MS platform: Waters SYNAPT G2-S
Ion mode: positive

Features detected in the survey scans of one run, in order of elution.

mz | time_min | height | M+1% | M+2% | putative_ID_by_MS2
241.105 | 2.13 | 1.5e4 | - | - |
423.126 | 2.13 | 1.1e4 | - | - |
383.130 | 2.13 | 1.0e4 | - | - |
199.022 | 2.13 | 8.8e3 | - | - |
193.050 | 2.13 | 7.6e3 | - | - |
165.054 | 2.13 | 7.2e3 | - | - |
223.095 | 2.13 | 7.0e3 | - | - |
365.084 | 2.13 | 6.9e3 | - | - |
409.110 | 2.13 | 6.8e3 | - | - |
327.140 | 2.13 | 5.9e3 | - | - |
379.099 | 2.13 | 5.8e3 | - | - |
219.065 | 2.13 | 4.6e3 | - | - |
311.146 | 2.13 | 3.9e3 | - | - |
451.120 | 2.13 | 3.9e3 | - | - |
235.058 | 2.13 | 3.7e3 | - | - |
407.095 | 2.13 | 3.6e3 | - | - |
181.086 | 2.13 | 3.5e3 | - | - |
211.095 | 2.13 | 3.3e3 | - | - |
192.105 | 2.19 | 2.0e4 | - | - |
179.071 | 2.19 | 1.3e4 | - | - |
192.066 | 2.19 | 1.1e4 | - | - |
381.079 | 2.19 | 6.6e3 | - | - |
214.087 | 2.19 | 5.2e3 | - | - |
276.085 | 2.19 | 5.0e3 | - | - |
313.125 | 2.19 | 3.5e3 | - | - |
130.050 | 2.27 | 1.2e6 | 5 | - |
265.118 | 2.27 | 7.9e5 | - | - | C13H16N2O4 [M+H]+
248.092 | 2.27 | 2.1e5 | - | - |
136.076 | 2.27 | 1.6e5 | - | - |
129.066 | 2.27 | 1.5e5 | - | - |
247.108 | 2.27 | 1.3e5 | - | - |
147.077 | 2.27 | 8.3e4 | - | - |
243.134 | 2.27 | 6.5e4 | 12 | - |
219.113 | 2.27 | 3.6e4 | - | - |
340.175 | 2.27 | 3.1e4 | - | - |
220.097 | 2.27 | 2.6e4 | - | - |
220.061 | 2.27 | 1.7e4 | - | - |
300.180 | 2.27 | 1.5e4 | - | - |
267.122 | 2.27 | 1.2e4 | - | - |
226.107 | 2.27 | 1.2e4 | - | - |
330.191 | 2.27 | 1.0e4 | - | - |
401.141 | 2.27 | 9.9e3 | - | - |
276.125 | 2.27 | 6.2e3 | - | - |
202.087 | 2.27 | 4.5e3 | - | - |
174.055 | 2.27 | 4.3e3 | - | - |
421.110 | 2.27 | 4.1e3 | - | - |
118.066 | 2.33 | 4.3e5 | - | - |
177.055 | 2.33 | 1.8e5 | 10 | - |
145.029 | 2.33 | 9.4e4 | - | - |
274.068 | 2.33 | 4.4e4 | - | - |
117.034 | 2.33 | 2.3e4 | - | - |
123.045 | 2.33 | 2.3e4 | - | - |
186.055 | 2.33 | 1.8e4 | - | - |
152.071 | 2.33 | 1.7e4 | - | - |
149.060 | 2.33 | 1.7e4 | - | - |
164.071 | 2.33 | 1.5e4 | - | - |
180.066 | 2.33 | 8.0e3 | - | - |
350.086 | 2.33 | 6.8e3 | - | - |
391.099 | 2.41 | 4.4e4 | - | - |
130.066 | 2.41 | 3.5e4 | 9 | - |
292.157 | 2.41 | 2.1e4 | - | - |
309.142 | 2.41 | 2.0e4 | - | - |
326.196 | 2.41 | 1.9e4 | - | - |
147.045 | 2.41 | 1.6e4 | - | - |
158.060 | 2.41 | 8.5e3 | - | - |
359.131 | 2.41 | 8.5e3 | - | - |
342.190 | 2.41 | 8.3e3 | - | - |
308.149 | 2.41 | 7.2e3 | - | - |
339.104 | 2.41 | 6.8e3 | - | - |
425.177 | 2.41 | 5.4e3 | - | - |
204.102 | 2.41 | 5.0e3 | - | - |
270.076 | 2.41 | 4.5e3 | - | - |
322.131 | 2.41 | 4.3e3 | - | - |
167.071 | 2.41 | 3.7e3 | - | - |
249.074 | 2.41 | 3.3e3 | - | - |
423.163 | 2.41 | 3.2e3 | - | - |
283.115 | 2.47 | 1.7e5 | - | - |
302.196 | 2.47 | 1.4e5 | 14 | - |
146.060 | 2.47 | 3.4e4 | - | - | C9H8NO+
229.105 | 2.47 | 1.2e4 | - | - |
316.211 | 2.47 | 9.0e3 | - | - |
207.064 | 2.47 | 4.2e3 | - | - |
385.110 | 2.47 | 4.1e3 | - | - |
107.050 | 2.47 | 3.9e3 | - | - |
209.079 | 2.47 | 3.7e3 | - | - |
305.099 | 2.47 | 3.3e3 | - | - |
263.090 | 2.47 | 2.9e3 | - | - |
381.117 | 2.53 | 4.1e4 | - | - |
239.089 | 2.53 | 1.2e4 | - | - |
269.136 | 2.53 | 1.1e4 | - | - |
205.086 | 2.53 | 8.6e3 | - | - |
265.105 | 2.53 | 5.4e3 | - | - |
260.091 | 2.53 | 5.3e3 | - | - |
463.120 | 2.53 | 4.2e3 | - | - |
285.130 | 2.53 | 3.6e3 | - | - |
309.131 | 2.53 | 3.1e3 | - | - |
225.110 | 2.61 | 1.5e5 | - | - |
328.211 | 2.61 | 3.3e4 | 16 | - |
427.156 | 2.61 | 1.0e4 | - | - |
135.045 | 2.61 | 9.5e3 | - | - |
355.099 | 2.61 | 7.0e3 | - | - |
149.096 | 2.61 | 5.7e3 | - | - |
247.095 | 2.61 | 4.4e3 | - | - |
251.126 | 2.61 | 4.3e3 | - | - |
215.104 | 2.61 | 3.8e3 | - | - |
373.147 | 2.61 | 3.3e3 | - | - |
231.101 | 2.61 | 3.3e3 | - | - |
211.144 | 2.67 | 9.4e4 | - | - |
241.105 | 2.67 | 5.2e4 | - | - |
374.084 | 2.67 | 3.3e4 | 17 | - |
387.126 | 2.67 | 1.1e4 | - | - |
266.102 | 2.67 | 9.7e3 | - | - |
237.074 | 2.75 | 2.8e4 | 10 | - |
199.021 | 2.75 | 1.1e4 | - | - |
176.071 | 2.75 | 8.5e3 | - | - |
121.029 | 2.81 | 3.1e4 | - | - |
148.077 | 2.81 | 1.2e4 | - | - |
151.076 | 2.81 | 6.5e3 | - | - |
193.086 | 2.81 | 5.7e3 | - | - |
395.132 | 2.81 | 4.6e3 | - | - |
344.206 | 2.89 | 1.8e4 | 17 | - |
397.110 | 2.89 | 1.4e4 | - | - |
137.060 | 2.89 | 1.2e4 | - | - |
296.149 | 2.89 | 9.2e3 | - | - |
221.079 | 2.89 | 7.4e3 | - | - |
274.106 | 2.89 | 4.5e3 | - | - |
233.080 | 2.89 | 4.4e3 | - | - |
219.102 | 2.89 | 3.1e3 | - | - |
279.132 | 2.95 | 7.5e5 | - | - |
257.150 | 2.95 | 4.3e5 | - | - |
240.123 | 2.95 | 4.8e4 | - | - |
130.050 | 2.95 | 4.0e4 | - | - |
399.125 | 2.95 | 3.6e4 | - | - |
147.078 | 2.95 | 1.8e4 | - | - |
407.095 | 2.95 | 1.5e4 | - | - |
223.094 | 2.95 | 1.4e4 | - | - |
129.067 | 2.95 | 1.4e4 | - | - |
281.137 | 2.95 | 8.8e3 | - | - |
307.115 | 2.95 | 4.1e3 | - | - |
276.123 | 2.95 | 3.7e3 | - | - |
120.081 | 2.95 | 3.7e3 | - | - |
239.090 | 3.01 | 2.2e4 | - | - |
207.101 | 3.01 | 8.8e3 | - | - |
197.081 | 3.01 | 5.7e3 | - | - |
367.099 | 3.01 | 4.1e3 | - | - |
189.091 | 3.01 | 2.8e3 | - | - |
367.134 | 3.09 | 9.3e3 | - | - |
383.130 | 3.09 | 8.9e3 | 20 | - |
521.234 | 3.09 | 7.9e3 | - | - |
463.156 | 3.09 | 7.7e3 | - | - |
291.131 | 3.09 | 7.0e3 | - | - |
323.157 | 3.09 | 6.6e3 | - | - |
395.133 | 3.09 | 6.3e3 | - | - |
304.154 | 3.09 | 5.0e3 | - | - |
269.149 | 3.09 | 2.9e3 | - | - |
421.148 | 3.09 | 2.9e3 | - | - |
191.071 | 3.15 | 6.5e4 | - | - | C11H11O3+
272.185 | 3.15 | 3.6e4 | 16 | - |
330.227 | 3.15 | 1.4e4 | 18 | - |
393.114 | 3.15 | 7.8e3 | - | - |
163.076 | 3.15 | 6.2e3 | - | - |
209.115 | 3.15 | 3.3e3 | - | - |
284.185 | 3.23 | 3.6e4 | - | - |
387.162 | 3.23 | 8.6e3 | 18 | - |
427.157 | 3.23 | 6.9e3 | 18 | - |
225.110 | 3.23 | 5.3e3 | - | - |
107.050 | 3.23 | 3.5e3 | - | - |
483.146 | 3.29 | 1.8e4 | - | - |
130.066 | 3.29 | 6.2e3 | - | - |
188.071 | 3.29 | 5.5e3 | - | - |
146.060 | 3.29 | 3.4e3 | - | - |
160.076 | 3.29 | 2.9e3 | - | - |
165.091 | 3.37 | 2.6e4 | - | - |
346.222 | 3.37 | 2.1e4 | - | - |
336.144 | 3.37 | 2.0e4 | - | - |
385.146 | 3.37 | 1.2e4 | 20 | - |
473.198 | 3.37 | 4.2e3 | - | - |
332.243 | 3.43 | 3.0e4 | - | - |
135.045 | 3.43 | 2.0e4 | - | - |
469.178 | 3.43 | 5.0e3 | 20 | - |
429.185 | 3.43 | 3.7e3 | - | - |
415.099 | 3.49 | 2.8e4 | 20 | - |
337.089 | 3.49 | 1.9e4 | - | - |
462.232 | 3.49 | 1.6e4 | 22 | - |
221.079 | 3.49 | 1.4e4 | - | - |
171.081 | 3.49 | 1.3e4 | - | - |
407.094 | 3.49 | 1.1e4 | - | - |
375.106 | 3.49 | 1.0e4 | - | - |
181.086 | 3.49 | 9.3e3 | - | - |
135.081 | 3.49 | 5.1e3 | - | - |
209.080 | 3.49 | 4.5e3 | - | - |
305.135 | 3.49 | 3.1e3 | - | - |
281.147 | 3.57 | 2.6e4 | - | - |
391.099 | 3.57 | 2.0e4 | - | - |
302.196 | 3.57 | 1.4e4 | - | - |
199.022 | 3.57 | 1.3e4 | - | - |
151.076 | 3.57 | 8.9e3 | - | - |
225.110 | 3.57 | 6.9e3 | - | - |
130.050 | 3.57 | 5.1e3 | - | - |
215.068 | 3.57 | 4.0e3 | - | - |
115.055 | 3.62 | 4.6e3 | - | - |
483.146 | 3.70 | 4.0e4 | - | - |
130.066 | 3.70 | 1.6e4 | - | - |
267.121 | 3.70 | 1.2e4 | - | - |
207.101 | 3.70 | 5.5e3 | - | - |
249.111 | 3.70 | 5.5e3 | - | - |
307.115 | 3.70 | 5.2e3 | - | - |
497.125 | 3.70 | 4.3e3 | - | - |
477.135 | 3.70 | 4.1e3 | - | - |
354.227 | 3.76 | 1.4e4 | - | - |
481.131 | 3.76 | 1.3e4 | 21 | - |
449.141 | 3.76 | 1.1e4 | - | - |
165.055 | 3.76 | 3.6e3 | - | - |
223.097 | 3.76 | 3.3e3 | - | - |
305.101 | 3.76 | 2.9e3 | - | - |
233.116 | 3.76 | 2.8e3 | - | - |
131.050 | 3.84 | 5.4e4 | - | - | C9H7O+
103.055 | 3.84 | 3.2e4 | - | - |
415.099 | 3.84 | 9.8e3 | - | - |
425.143 | 3.84 | 5.6e3 | 20 | - |
263.089 | 3.84 | 5.0e3 | - | - |
421.110 | 3.84 | 4.4e3 | - | - |
118.066 | 3.84 | 4.0e3 | - | - |
269.136 | 3.84 | 3.2e3 | - | - |
171.081 | 3.84 | 2.9e3 | - | - |
407.130 | 3.90 | 3.8e3 | - | - |
326.196 | 3.90 | 3.3e3 | - | - |
185.115 | 3.96 | 2.9e3 | - | - |
399.162 | 4.04 | 4.6e3 | - | - |
265.105 | 4.10 | 9.8e3 | 13 | - |
423.125 | 4.10 | 2.8e3 | - | - |
211.094 | 4.17 | 8.3e3 | - | - |
287.202 | 4.17 | 5.3e3 | - | - |
397.146 | 4.17 | 5.0e3 | - | - |
409.147 | 4.17 | 3.4e3 | - | - |
139.007 | 4.17 | 3.1e3 | - | - |
431.133 | 4.17 | 2.9e3 | 30 | - |
519.218 | 4.23 | 2.2e4 | - | - | C25H36NaO10+
285.185 | 4.23 | 7.6e3 | - | - |
413.141 | 4.23 | 3.0e3 | - | - |
293.147 | 4.31 | 7.8e5 | 12 | 1 |
271.165 | 4.31 | 3.0e5 | 13 | - |
369.151 | 4.31 | 1.3e5 | 16 | - |
130.050 | 4.31 | 5.4e4 | - | - |
254.139 | 4.31 | 3.6e4 | - | - |
147.077 | 4.31 | 3.0e4 | - | - |
129.066 | 4.31 | 2.8e4 | - | - |
125.097 | 4.31 | 2.8e4 | - | - |
315.128 | 4.31 | 1.8e4 | - | - |
290.138 | 4.31 | 8.9e3 | - | - |
253.154 | 4.31 | 8.7e3 | - | - |
276.120 | 4.31 | 8.5e3 | - | - |
280.086 | 4.31 | 8.2e3 | - | - |
142.123 | 4.31 | 8.1e3 | - | - |
265.122 | 4.31 | 7.8e3 | - | - |
311.148 | 4.31 | 7.2e3 | - | - |
185.023 | 4.31 | 6.8e3 | - | - |
385.146 | 4.31 | 5.5e3 | - | - |
370.081 | 4.31 | 5.0e3 | - | - |
193.062 | 4.31 | 4.2e3 | - | - |
391.133 | 4.31 | 3.8e3 | - | - |
209.115 | 4.31 | 3.2e3 | - | - |
107.086 | 4.31 | 3.1e3 | - | - |
429.172 | 4.37 | 1.2e5 | 18 | - | C18H30NaO10+
286.201 | 4.37 | 1.1e4 | - | - |
223.073 | 4.37 | 6.9e3 | - | - |
267.120 | 4.37 | 3.8e3 | - | - |
449.140 | 4.37 | 3.4e3 | 16 | - |
451.154 | 4.37 | 3.2e3 | - | - |
221.077 | 4.37 | 2.9e3 | - | - |
229.086 | 4.43 | 2.9e3 | - | - |
328.211 | 4.51 | 5.9e3 | - | - |
533.234 | 4.57 | 1.9e4 | - | - |
271.205 | 4.57 | 4.0e3 | - | - |
330.227 | 4.65 | 1.2e5 | - | - |
285.185 | 4.65 | 2.3e4 | - | - | C19H25O2+
303.195 | 4.65 | 4.4e3 | - | - |
293.137 | 4.65 | 4.1e3 | - | - |
167.071 | 4.84 | 6.6e3 | - | - |
413.142 | 4.84 | 5.3e3 | - | - |
121.065 | 4.84 | 5.1e3 | - | - |
385.146 | 4.84 | 4.6e3 | - | - |
537.229 | 4.90 | 5.3e3 | - | - |
165.091 | 4.90 | 4.6e3 | - | - |
286.201 | 4.98 | 9.4e5 | 13 | - | C15H28NO4+
249.110 | 4.98 | 4.6e3 | - | - |
151.076 | 4.98 | 3.7e3 | - | - |
233.076 | 4.98 | 3.2e3 | - | - |
333.131 | 4.98 | 2.8e3 | - | - |
267.120 | 5.04 | 2.5e4 | 14 | - |
299.200 | 5.04 | 4.8e3 | - | - |
330.227 | 5.12 | 9.7e4 | - | - |
137.988 | 5.12 | 4.6e3 | 9 | - |
429.173 | 5.17 | 4.3e3 | - | - |
268.910 | 5.17 | 3.8e3 | - | - |
195.912 | 5.25 | 5.0e3 | 11 | - |
190.933 | 5.25 | 4.5e3 | - | - |
113.964 | 5.31 | 4.2e3 | 7 | - |
463.156 | 5.37 | 1.8e5 | - | - |
151.076 | 5.37 | 4.2e4 | - | - |
247.133 | 5.37 | 1.5e4 | - | - |
265.142 | 5.37 | 9.4e3 | - | - |
374.252 | 5.37 | 6.1e3 | - | - |
485.138 | 5.37 | 5.5e3 | - | - |
229.122 | 5.37 | 4.4e3 | - | - |
219.062 | 5.37 | 3.6e3 | - | - |
223.094 | 5.37 | 3.0e3 | - | - |
170.060 | 5.45 | 3.6e4 | - | - |
245.080 | 5.45 | 7.3e3 | - | - |
443.094 | 5.45 | 4.1e3 | - | - |
286.201 | 5.50 | 8.0e4 | 16 | - |
227.127 | 5.50 | 3.8e3 | - | - |
473.197 | 5.50 | 2.9e3 | - | - |
328.211 | 5.58 | 1.4e4 | 18 | - |
276.161 | 5.64 | 4.5e3 | - | - |
130.050 | 5.72 | 5.2e3 | - | - |
384.147 | 5.72 | 4.6e3 | - | - |
125.097 | 5.72 | 3.9e3 | - | - |
298.201 | 5.78 | 3.1e3 | - | - |
294.131 | 5.84 | 3.2e3 | - | - |
330.227 | 5.92 | 1.3e5 | - | - |
565.261 | 5.92 | 8.9e4 | 28 | 11 |
469.204 | 5.92 | 5.8e4 | - | - |
331.229 | 5.92 | 5.2e4 | 18 | - |
313.216 | 5.92 | 3.8e4 | 22 | - |
519.219 | 5.92 | 2.7e4 | - | - |
450.176 | 5.92 | 2.2e4 | - | - |
288.217 | 5.92 | 2.2e4 | 17 | - |
489.247 | 5.92 | 1.6e4 | - | - |
507.258 | 5.92 | 1.2e4 | - | - |
257.191 | 5.92 | 9.8e3 | - | - |
303.196 | 5.92 | 8.9e3 | - | - |
283.205 | 5.92 | 7.7e3 | - | - |
269.136 | 5.92 | 7.1e3 | - | - |
467.188 | 5.92 | 5.0e3 | - | - |
235.169 | 5.92 | 5.0e3 | - | - |
356.243 | 5.92 | 4.3e3 | - | - |
239.180 | 5.92 | 4.1e3 | - | - |
282.112 | 5.92 | 3.8e3 | - | - |
147.117 | 5.92 | 3.3e3 | - | - |
329.175 | 5.98 | 2.7e5 | - | - |
527.187 | 5.98 | 1.3e5 | - | - |
165.091 | 5.98 | 2.8e4 | - | - |
151.076 | 5.98 | 9.7e3 | - | - |
287.125 | 5.98 | 7.6e3 | - | - |
180.102 | 5.98 | 7.4e3 | - | - |
372.238 | 5.98 | 5.4e3 | - | - |
247.133 | 5.98 | 5.0e3 | - | - |
400.268 | 5.98 | 4.0e3 | - | - |
245.117 | 5.98 | 3.7e3 | - | - |
435.162 | 5.98 | 2.9e3 | - | - |
310.201 | 6.06 | 2.4e6 | 16 | - |
251.128 | 6.06 | 5.7e4 | - | - |
308.185 | 6.06 | 2.0e4 | - | - |
273.109 | 6.06 | 1.8e4 | - | - |
332.183 | 6.06 | 1.6e4 | - | - |
157.050 | 6.06 | 9.3e3 | - | - |
385.146 | 6.06 | 6.4e3 | 23 | - |
131.086 | 6.06 | 5.5e3 | - | - |
401.178 | 6.06 | 4.3e3 | - | - |
501.229 | 6.06 | 4.2e3 | - | - |
105.070 | 6.06 | 3.0e3 | - | - |
300.217 | 6.12 | 3.9e5 | 15 | 2 | C16H30NO4+
464.191 | 6.12 | 1.4e5 | - | - | C23H30NO9+
563.245 | 6.12 | 1.3e5 | - | - |
329.211 | 6.12 | 8.3e4 | - | - |
247.094 | 6.12 | 2.0e4 | - | - |
229.086 | 6.12 | 1.4e4 | - | - |
317.211 | 6.12 | 1.4e4 | 30 | - |
431.188 | 6.12 | 1.1e4 | - | - |
455.188 | 6.12 | 1.1e4 | 23 | - |
299.201 | 6.12 | 1.1e4 | - | - |
402.285 | 6.12 | 8.2e3 | - | - |
189.091 | 6.12 | 7.3e3 | - | - |
287.201 | 6.12 | 7.3e3 | - | - |
207.102 | 6.12 | 6.6e3 | - | - |
413.178 | 6.12 | 5.9e3 | 15 | - |
269.190 | 6.12 | 5.8e3 | - | - |
161.096 | 6.12 | 5.2e3 | - | - |
560.307 | 6.12 | 3.8e3 | - | - |
471.219 | 6.12 | 3.6e3 | - | - |
457.204 | 6.20 | 3.8e4 | 18 | - |
374.254 | 6.20 | 1.0e4 | - | - |
291.120 | 6.20 | 6.9e3 | - | - |
360.274 | 6.20 | 4.5e3 | - | - |
527.245 | 6.20 | 4.4e3 | - | - |
315.231 | 6.20 | 4.3e3 | - | - |
565.260 | 6.26 | 1.2e5 | - | - |
490.263 | 6.26 | 1.4e4 | 25 | - |
331.227 | 6.26 | 1.2e4 | - | - |
411.162 | 6.26 | 1.2e4 | 20 | - |
349.237 | 6.26 | 7.6e3 | - | - |
297.167 | 6.26 | 7.2e3 | - | - |
282.111 | 6.26 | 5.7e3 | - | - |
223.170 | 6.26 | 4.6e3 | - | - |
235.131 | 6.26 | 3.7e3 | - | - |
133.102 | 6.26 | 3.1e3 | - | - |
151.112 | 6.26 | 2.8e3 | - | - |
310.201 | 6.32 | 2.0e6 | - | - |
477.172 | 6.32 | 8.0e4 | - | - |
